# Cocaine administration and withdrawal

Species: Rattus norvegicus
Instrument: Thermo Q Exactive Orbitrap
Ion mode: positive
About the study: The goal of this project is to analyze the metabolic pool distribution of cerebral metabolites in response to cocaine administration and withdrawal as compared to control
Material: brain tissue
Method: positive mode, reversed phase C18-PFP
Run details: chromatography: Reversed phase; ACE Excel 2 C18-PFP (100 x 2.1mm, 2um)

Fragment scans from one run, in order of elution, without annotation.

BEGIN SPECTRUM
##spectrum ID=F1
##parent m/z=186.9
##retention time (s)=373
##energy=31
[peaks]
99.2 5
110.1 7
111.0 23
112.1 4
116.1 4
123.1 16
126.2 14
127.1 16
129.2 49
130.1 4
140.3 13
141.1 9
142.1 5
143.0 14
144.1 5
145.2 7
146.1 4
151.1 15
152.0 5
153.2 5
154.0 24
155.0 67
157.0 5
158.0 8
159.0 15
168.2 59
169.1 100
170.1 17
END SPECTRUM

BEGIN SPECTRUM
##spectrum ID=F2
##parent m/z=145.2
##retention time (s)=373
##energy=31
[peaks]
85.1 100
86.1 7
103.1 5
127.1 47
END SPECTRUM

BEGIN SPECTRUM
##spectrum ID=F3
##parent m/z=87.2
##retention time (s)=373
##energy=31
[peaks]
55.1 100
57.2 11
69.1 70
END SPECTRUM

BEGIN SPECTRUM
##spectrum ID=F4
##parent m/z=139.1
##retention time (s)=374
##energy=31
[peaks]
107.1 66
121.1 100
125.0 11
139.1 12
END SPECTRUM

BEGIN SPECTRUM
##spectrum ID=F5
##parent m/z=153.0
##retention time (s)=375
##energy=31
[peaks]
121.1 100
135.0 8
139.0 21
END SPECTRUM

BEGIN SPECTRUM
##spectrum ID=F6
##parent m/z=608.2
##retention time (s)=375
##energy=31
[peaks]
557.3 4
558.9 5
559.5 10
575.5 3
588.5 5
589.3 33
590.4 40
591.2 100
END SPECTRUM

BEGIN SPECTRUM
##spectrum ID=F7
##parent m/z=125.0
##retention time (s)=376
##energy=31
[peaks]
93.1 11
107.1 100
125.0 9
END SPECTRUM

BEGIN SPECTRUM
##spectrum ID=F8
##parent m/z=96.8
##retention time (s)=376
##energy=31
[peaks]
55.1 100
69.2 54
78.8 36
END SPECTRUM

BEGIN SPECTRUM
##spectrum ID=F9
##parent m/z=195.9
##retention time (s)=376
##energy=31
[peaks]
163.9 100
178.1 3
END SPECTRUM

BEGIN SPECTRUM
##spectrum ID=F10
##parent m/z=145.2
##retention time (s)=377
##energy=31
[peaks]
85.1 81
86.1 5
99.1 17
103.2 4
127.0 100
END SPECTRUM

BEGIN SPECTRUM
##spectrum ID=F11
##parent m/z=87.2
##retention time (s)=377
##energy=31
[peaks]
55.2 45
57.2 5
69.1 100
END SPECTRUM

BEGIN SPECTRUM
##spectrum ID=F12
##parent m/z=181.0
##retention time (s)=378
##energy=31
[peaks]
132.2 3
133.2 47
134.1 74
135.1 17
147.9 5
149.0 100
152.1 6
162.1 9
163.0 17
END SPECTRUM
